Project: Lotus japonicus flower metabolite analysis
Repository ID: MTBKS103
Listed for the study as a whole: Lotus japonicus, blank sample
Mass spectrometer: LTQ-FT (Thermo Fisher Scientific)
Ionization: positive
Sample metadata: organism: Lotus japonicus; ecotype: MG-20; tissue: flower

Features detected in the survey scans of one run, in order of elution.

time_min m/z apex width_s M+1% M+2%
23.86 786.165 7.5e3 8 - -
23.88 800.259 7.4e3 14 - -
23.89 651.224 1.7e4 10 - -
23.89 249.205 1.1e4 13 - -
23.89 530.206 8.4e3 8 - -
23.89 431.169 5.2e3 6 - -
23.92 799.255 1.6e4 13 - -
23.92 543.218 1.3e4 7 - -
23.92 266.232 1.0e4 9 - -
23.94 447.134 4.9e3 8 - -
23.97 817.266 8.1e3 13 - -
24.02 252.216 3.9e3 6 - -
24.04 205.097 9.4e3 7 - -
24.07 284.206 6.8e3 14 - -
24.09 411.197 3.3e3 8 - -
24.09 301.205 2.9e3 21 - -
24.11 283.175 9.5e3 24 - -
24.11 977.302 7.3e3 8 54 -
24.11 413.142 3.5e3 6 - -
24.12 1221.995 3.3e3 7 - -
24.12 271.187 2.9e3 25 - -
24.16 795.195 1.8e4 9 30 -
24.16 449.108 3.8e3 6 - -
24.17 857.164 5.6e3 7 - -
24.19 207.159 2.3e3 16 - -
24.24 266.232 1.3e4 79 - -
24.24 626.229 1.2e4 8 27 -
24.29 391.284 3.9e3 47 - -
24.29 256.175 3.1e3 26 - -
24.31 239.148 3.4e3 21 - -
24.31 277.139 2.9e3 12 - -
24.34 382.171 7.6e3 8 - -
24.34 597.171 3.2e3 10 - -
24.34 387.126 2.9e3 8 - -
24.36 295.267 3.4e3 43 - -
24.38 389.050 8.6e3 8 - -
24.38 613.161 3.9e3 56 - -
24.40 564.099 5.3e3 6 - -
24.40 624.213 3.7e3 9 - -
24.41 405.023 3.3e3 6 - -
24.43 808.160 3.7e3 14 - -
24.44 1367.373 5.8e3 8 - -
24.46 986.207 1.0e4 7 45 -
24.46 305.157 5.7e3 21 - -
24.46 818.270 4.2e3 7 - -
24.47 857.164 7.8e3 6 - -
24.47 224.185 2.6e3 17 - -
24.47 596.154 2.4e3 23 - -
24.49 449.108 8.5e3 8 - -
24.49 448.194 8.3e3 9 - -
24.54 579.203 6.6e3 9 - -
24.54 331.102 5.6e3 11 - -
24.56 562.177 5.2e3 5 - -
24.58 784.150 1.7e4 8 38 -
24.58 643.150 1.7e4 8 30 -
24.58 577.155 3.8e3 39 - -
24.58 271.188 3.1e3 19 - -
24.59 596.169 1.7e4 54 - -
24.59 284.206 8.8e3 32 - -
24.61 595.151 6.3e3 46 - -
24.61 329.236 3.5e3 8 - -
24.63 617.148 1.3e4 56 - -
24.63 1189.325 3.9e3 17 - -
24.64 252.216 4.1e3 34 - -
24.64 636.161 4.0e3 8 - -
24.66 363.139 7.8e3 8 - -
24.66 679.118 4.7e3 23 - -
24.66 611.139 2.5e3 7 - -
24.68 546.276 2.4e3 7 - -
24.69 635.158 8.1e3 41 - -
24.69 305.157 2.9e3 7 - -
24.69 256.175 2.6e3 13 - -
24.73 283.175 4.0e3 8 - -
24.76 410.090 5.3e3 8 - -
24.76 375.092 4.1e3 8 - -
24.78 346.149 6.0e3 8 - -
24.78 900.234 3.0e3 15 - -
24.80 295.267 3.8e3 26 - -
24.80 256.175 3.3e3 11 - -
24.80 1321.986 2.9e3 10 - -
24.80 240.180 2.4e3 15 - -
24.83 789.208 9.9e3 8 38 -
24.85 271.187 2.5e3 12 - -
24.86 224.185 3.8e3 13 - -
24.86 1221.993 2.6e3 27 - -
24.88 283.175 4.7e3 19 - -
24.91 597.172 3.1e3 29 - -
24.91 332.096 2.6e3 6 - -
24.93 784.150 1.5e4 7 29 -
24.93 382.170 9.1e3 8 - -
24.93 825.206 7.8e3 10 - -
24.97 436.342 3.4e3 23 - -
25.00 252.216 4.0e3 19 - -
25.00 401.149 2.3e3 5 - -
25.04 312.161 2.8e3 7 - -
25.04 207.159 2.6e3 24 - -
25.05 312.165 1.1e4 10 - -
25.07 643.150 1.1e4 8 42 -
25.07 365.155 3.0e3 7 - -
25.07 267.235 2.4e3 35 - -
25.10 476.176 4.6e3 9 - -
25.10 295.266 3.1e3 10 - -
25.16 294.263 1.7e4 68 - -
25.17 284.206 5.8e3 17 - -
25.17 271.187 3.7e3 9 - -
25.19 249.205 1.3e4 61 14 -
25.19 283.175 4.4e3 9 - -
25.21 360.165 4.2e3 10 - -
25.21 365.120 2.6e3 6 - -
25.23 944.418 2.7e3 5 - -
25.24 825.206 5.6e3 7 - -
25.24 1121.998 2.7e3 12 - -
25.35 601.131 5.4e3 9 - -
25.35 283.174 4.1e3 20 - -
25.35 224.185 3.8e3 6 - -
25.35 271.187 3.6e3 12 - -
25.40 723.247 7.4e3 8 31 -
25.40 444.207 3.6e3 9 - -
25.40 256.175 2.6e3 18 - -
25.42 798.166 1.9e4 8 34 -
25.47 284.206 5.1e3 6 - -
25.47 295.267 3.2e3 33 - -
25.49 349.159 3.5e3 4 - -
25.51 436.342 3.1e3 23 - -
25.51 271.187 2.8e3 12 - -
25.52 381.132 5.7e3 11 - -
25.54 300.201 7.5e3 6 - -
25.56 643.150 9.5e3 8 - -
25.56 207.159 3.9e3 6 - -
25.56 354.116 2.4e3 7 - -
25.57 362.181 9.4e3 9 - -
25.57 368.094 3.4e3 5 - -
25.57 271.188 2.5e3 7 - -
25.57 305.157 2.3e3 26 - -
25.59 284.206 5.6e3 20 - -
25.59 349.160 5.4e3 8 - -
25.62 732.235 4.1e3 5 - -
25.64 368.095 1.0e4 9 - -
25.64 363.135 9.2e3 11 - -
25.64 283.175 3.7e3 20 - -
25.67 313.160 1.2e4 11 - -
25.67 708.246 8.2e3 7 - -
25.67 365.157 5.9e3 13 - -
25.69 363.143 4.1e3 8 - -
25.69 313.156 3.0e3 8 - -
25.70 373.262 1.1e4 14 - -
25.70 328.204 7.0e3 8 - -
25.75 372.254 1.1e4 14 - -
25.75 327.197 8.5e3 12 - -
25.80 349.178 4.1e3 13 - -
25.82 718.291 9.7e3 10 - -
25.82 372.263 5.7e3 17 - -
25.82 350.186 3.1e3 10 - -
25.85 536.197 7.1e3 7 - -
25.87 482.129 7.0e3 5 - -
25.92 373.263 6.9e3 4 - -
25.92 328.232 5.8e3 5 - -
25.95 256.175 2.5e3 16 - -
25.97 224.185 2.6e3 12 - -
25.97 295.266 2.4e3 16 - -
26.04 439.138 5.7e3 9 - -
26.04 743.203 2.8e3 7 - -
26.05 252.216 3.6e3 18 - -
26.07 476.176 8.2e3 8 - -
26.07 295.266 3.5e3 14 - -
26.07 373.263 2.8e3 15 - -
26.11 649.137 1.0e4 9 42 -
26.11 479.082 3.3e3 37 - -
26.11 305.157 2.8e3 17 - -
26.12 284.206 5.9e3 21 - -
26.14 300.201 5.4e3 10 - -
26.16 711.109 2.9e3 5 - -
26.17 240.180 3.6e3 12 - -
26.17 543.265 2.7e3 8 - -
26.19 1221.990 2.9e3 27 - -
26.21 436.342 3.2e3 14 - -
26.21 252.216 2.8e3 5 - -
26.23 883.207 1.5e4 8 - -
26.23 284.206 5.8e3 9 - -
26.23 449.108 4.8e3 19 - -
26.26 239.149 2.3e3 19 - -
26.28 743.203 7.0e3 9 - -
26.28 643.150 6.6e3 10 - -
26.28 884.210 6.2e3 11 - -
26.28 282.154 3.2e3 9 - -
26.28 679.117 3.0e3 13 - -
26.28 345.231 3.0e3 7 - -
26.29 489.100 6.1e3 9 - -
26.29 579.170 5.0e3 45 - -
26.29 305.065 2.6e3 9 - -
26.31 328.233 6.2e3 36 - -
26.31 467.118 5.9e3 10 - -
26.35 484.145 1.5e4 9 26 -
26.35 536.197 8.8e3 8 - -
26.35 391.284 4.5e3 88 - -
26.35 252.216 3.6e3 10 - -
26.35 250.209 2.5e3 7 - -
26.36 597.181 2.6e3 15 - -
26.38 635.158 3.8e3 14 - -
26.39 249.205 1.3e4 52 - -
26.41 406.207 1.1e4 10 - -
26.43 1152.344 1.0e4 10 - -
26.43 577.156 3.4e3 6 - -
26.44 751.313 5.3e3 7 - -
26.44 381.115 4.4e3 5 - -
26.44 271.188 4.2e3 19 - -
26.46 411.222 8.3e3 7 - -
26.46 428.249 3.8e3 6 - -
26.46 239.149 2.5e3 8 - -
26.47 376.160 1.8e4 9 - -
26.47 1074.272 8.6e3 6 - -
26.47 726.221 6.8e3 6 - -
26.47 751.269 5.4e3 11 - -
26.47 368.090 5.3e3 11 - -
26.47 252.216 4.8e3 18 - -
26.47 346.108 4.5e3 12 - -
26.47 223.423 3.3e3 10 - -
26.49 745.138 8.9e3 8 - -
26.49 691.219 7.2e3 6 - -
26.49 391.171 6.9e3 10 - -
26.49 735.183 6.1e3 8 - -
26.49 713.181 4.3e3 4 - -
26.49 1153.352 4.0e3 10 - -
26.51 300.201 6.7e3 27 - -
26.51 363.147 4.1e3 12 - -
26.52 729.166 1.9e4 9 28 -
26.52 962.253 7.6e3 9 - -
26.52 364.138 4.5e3 6 - -
26.52 363.151 3.4e3 6 - -
26.54 940.271 6.1e3 8 - -
26.59 994.243 6.2e3 6 - -
26.60 344.134 1.5e4 9 - -
26.60 779.308 8.3e3 6 - -
26.60 689.240 7.0e3 7 - -
26.60 434.195 4.4e3 6 - -
26.62 294.263 1.7e4 62 - -
26.62 439.157 1.3e4 11 - -
26.62 1253.304 9.1e3 5 - -
26.62 300.202 6.1e3 9 - -
26.62 284.206 4.6e3 17 - -
26.62 711.108 4.0e3 5 - -
26.64 649.137 1.2e4 8 34 -
26.64 344.129 3.0e3 5 - -
26.67 610.177 6.9e3 24 - -
26.70 386.088 3.4e3 9 - -
26.70 381.126 2.8e3 12 - -
26.73 811.190 9.2e3 10 - -
26.75 919.269 6.0e3 8 - -
26.77 266.232 1.4e4 25 - -
26.77 618.150 4.3e3 7 - -
26.77 595.176 3.5e3 5 - -
26.78 411.137 8.6e3 9 - -
26.80 264.141 1.5e4 6 - -
26.81 546.254 1.2e4 6 - -
26.81 544.308 8.8e3 12 - -
26.81 349.183 5.6e3 8 - -
26.81 309.202 4.8e3 9 - -
26.81 300.201 3.6e3 8 - -
26.81 611.219 3.1e3 8 - -
26.83 264.157 2.3e3 6 - -
26.85 286.126 1.9e4 7 - -
26.85 549.251 7.3e3 9 - -
26.86 513.218 1.3e4 9 - -
26.86 550.266 1.2e4 9 - -
26.86 859.313 9.1e3 10 - -
26.86 635.158 6.4e3 37 - -
26.88 286.126 1.7e4 7 - -
26.88 579.150 1.6e4 12 - -
26.88 414.686 6.4e3 7 - -
26.88 935.267 4.8e3 9 - -
26.89 657.166 1.3e4 8 38 -
26.89 613.188 2.4e3 8 - -
26.91 690.263 3.7e3 7 - -
26.91 411.162 3.5e3 9 - -
26.93 406.207 1.8e4 8 - -
26.93 613.161 4.4e3 21 - -
26.94 602.128 1.2e4 7 - -
26.94 580.153 4.9e3 8 - -
26.94 284.206 4.4e3 18 - -
26.96 595.151 7.7e3 62 - -
26.96 328.232 3.5e3 7 - -
26.99 597.168 5.0e3 8 - -
26.99 642.221 4.9e3 6 - -
26.99 577.155 3.9e3 25 - -
27.01 619.163 5.6e3 9 - -
27.01 300.201 4.2e3 8 - -
27.04 344.228 9.8e3 32 - -
27.04 391.284 4.0e3 18 - -
27.06 617.148 1.2e4 53 33 -
27.06 295.267 4.5e3 19 - -
27.06 252.216 3.9e3 11 - -
27.06 367.196 2.5e3 7 - -
27.08 328.232 5.1e3 14 - -
27.08 384.217 2.4e3 6 - -
27.09 384.223 1.2e4 8 - -
27.09 389.178 3.0e3 6 - -
27.11 679.118 5.0e3 8 - -
27.14 741.223 5.0e3 5 - -
27.14 407.210 4.3e3 7 - -
27.14 613.161 4.3e3 14 - -
27.18 252.216 4.0e3 15 - -
27.18 406.201 3.4e3 10 - -
27.18 636.161 2.5e3 6 - -
27.19 411.162 4.1e3 8 - -
27.24 286.126 8.3e3 8 - -
27.24 380.191 6.4e3 8 - -
27.24 597.171 3.7e3 7 - -
27.24 476.167 3.1e3 5 - -
27.24 283.175 2.7e3 14 - -
27.26 549.263 1.0e4 7 - -
27.26 264.141 6.4e3 10 - -
27.26 611.234 3.8e3 6 - -
27.26 271.188 3.7e3 20 - -
27.27 365.155 1.3e4 11 - -
27.27 398.198 5.8e3 12 - -
27.27 281.170 5.7e3 8 - -
27.29 300.201 4.4e3 14 - -
27.32 286.126 4.2e3 5 - -
27.32 679.147 3.7e3 8 - -
27.32 224.185 3.1e3 17 - -
27.32 1121.997 2.6e3 21 - -
27.34 803.223 6.9e3 9 - -
27.36 327.201 4.1e3 27 - -
27.37 249.205 1.4e4 28 - -
27.37 344.228 8.6e3 64 - -
27.37 403.157 4.8e3 6 - -
27.41 406.164 1.3e4 27 - -
27.41 266.232 1.3e4 64 - -
27.41 679.118 3.5e3 8 - -
27.41 252.216 3.3e3 7 - -
27.43 249.205 1.3e4 14 - -
27.43 741.223 1.3e4 7 32 -
27.43 328.233 5.0e3 37 - -
27.44 256.175 3.1e3 17 - -
27.44 531.176 2.4e3 6 - -
27.46 294.263 1.8e4 19 - -
27.46 597.145 1.4e4 8 25 -
27.48 919.270 2.9e3 7 - -
27.48 610.184 2.3e3 7 - -
27.49 642.221 4.1e3 7 - -
27.49 486.217 3.3e3 7 - -
27.51 224.185 3.0e3 5 - -
27.51 406.158 2.3e3 27 - -
27.54 372.230 6.7e3 11 - -
27.54 407.167 3.7e3 20 - -
27.54 283.174 2.8e3 16 - -
27.56 388.263 2.7e3 6 - -
27.57 371.222 5.7e3 8 - -
27.57 223.428 5.0e3 10 - -
27.57 207.159 3.3e3 6 - -
27.59 388.248 2.0e4 12 15 -
27.59 393.209 1.5e4 11 - -
27.59 803.223 7.4e3 7 - -
27.59 416.278 6.2e3 7 - -
27.59 409.183 3.9e3 11 - -
27.59 332.170 3.6e3 8 - -
27.61 611.145 6.3e3 10 - -
27.61 406.200 5.2e3 10 - -
27.62 411.162 1.2e4 10 - -
27.64 633.143 8.8e3 11 - -
27.64 300.201 6.6e3 14 - -
27.66 389.217 7.2e3 6 - -
27.66 267.235 2.3e3 30 - -
27.67 789.191 5.1e3 10 - -
27.69 616.144 6.5e3 8 - -
27.69 528.207 5.3e3 6 - -
27.70 885.268 5.4e3 7 - -
27.72 258.097 1.6e4 11 - -
27.72 624.286 1.5e4 7 - -
27.72 738.224 5.8e3 7 - -
27.72 460.145 4.5e3 7 - -
27.72 759.121 4.3e3 8 - -
27.72 271.188 3.7e3 23 - -
27.72 999.170 3.5e3 7 - -
27.74 503.116 1.4e4 9 - -
27.74 629.241 7.4e3 6 - -
27.74 1029.254 7.1e3 9 - -
27.74 775.116 7.0e3 10 - -
27.74 500.107 5.9e3 8 - -
27.74 384.217 4.4e3 9 - -
27.74 978.283 3.7e3 5 - -
27.74 295.267 3.5e3 11 - -
27.75 519.081 1.2e4 11 - -
27.75 389.178 9.1e3 9 - -
27.75 765.161 6.2e3 9 - -
27.75 284.206 4.1e3 13 - -
27.75 1277.219 4.0e3 6 - -
27.77 498.161 2.0e4 10 23 -
27.77 627.156 2.0e4 8 36 -
27.77 535.053 1.3e4 11 - -
27.77 525.098 5.3e3 9 - -
27.77 854.270 5.0e3 5 - -
27.77 781.124 3.6e3 5 - -
27.79 420.180 1.0e4 14 - -
27.79 1021.188 7.9e3 11 67 -
27.80 649.137 6.3e3 5 - -
27.82 867.212 1.8e4 11 61 -
27.82 1291.288 1.3e4 5 90 -
27.83 1051.222 9.8e3 6 64 -
27.85 249.206 1.3e4 5 - -
